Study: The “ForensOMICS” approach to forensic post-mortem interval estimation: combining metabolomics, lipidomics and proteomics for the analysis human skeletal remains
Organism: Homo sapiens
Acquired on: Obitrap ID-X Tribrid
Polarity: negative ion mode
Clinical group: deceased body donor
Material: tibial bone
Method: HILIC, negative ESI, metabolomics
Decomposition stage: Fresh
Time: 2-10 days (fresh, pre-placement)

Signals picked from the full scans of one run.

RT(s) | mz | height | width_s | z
169 | 553.409 | 1.3e5 | 6 | 1
169 | 855.611 | 1.1e5 | 13 | 1
169 | 453.357 | 1.0e5 | 8 | -
169 | 692.479 | 8.2e4 | 9 | -
169 | 895.571 | 8.1e4 | 10 | 1
169 | 656.441 | 5.6e4 | 10 | -
169 | 961.658 | 5.6e4 | 9 | -
169 | 785.499 | 5.2e4 | 8 | -
169 | 540.365 | 4.8e4 | 8 | -
169 | 784.485 | 4.7e4 | 11 | -
169 | 951.674 | 4.5e4 | 17 | -
169 | 696.432 | 4.2e4 | 20 | -
169 | 511.471 | 1.9e5 | 2 | -
169 | 587.505 | 1.7e5 | 3 | -
169 | 440.283 | 1.1e5 | 4 | -
169 | 374.130 | 8.9e4 | 4 | -
169 | 878.603 | 6.0e4 | 12 | -
169 | 572.343 | 4.6e4 | 23 | -
170 | 594.375 | 2.3e5 | 6 | 1
170 | 409.330 | 2.2e5 | 6 | 1
170 | 403.287 | 2.1e5 | 10 | 1
170 | 537.487 | 1.7e5 | 4 | -
170 | 564.264 | 1.5e5 | 5 | 1
170 | 867.578 | 1.1e5 | 7 | 1
170 | 694.495 | 1.0e5 | 21 | -
170 | 545.313 | 9.9e4 | 9 | -
170 | 741.475 | 9.6e4 | 10 | -
170 | 613.393 | 9.0e4 | 7 | -
170 | 353.162 | 8.8e4 | 5 | -
170 | 1022.717 | 8.7e4 | 12 | -
170 | 699.501 | 7.6e4 | 6 | -
170 | 1034.679 | 7.4e4 | 12 | -
170 | 871.592 | 6.9e4 | 9 | -
170 | 745.492 | 6.8e4 | 12 | -
170 | 806.623 | 6.5e4 | 8 | -
170 | 1003.669 | 6.3e4 | 8 | -
170 | 713.477 | 5.7e4 | 8 | -
170 | 655.439 | 5.6e4 | 10 | -
170 | 876.585 | 5.5e4 | 11 | -
170 | 397.087 | 5.4e4 | 12 | -
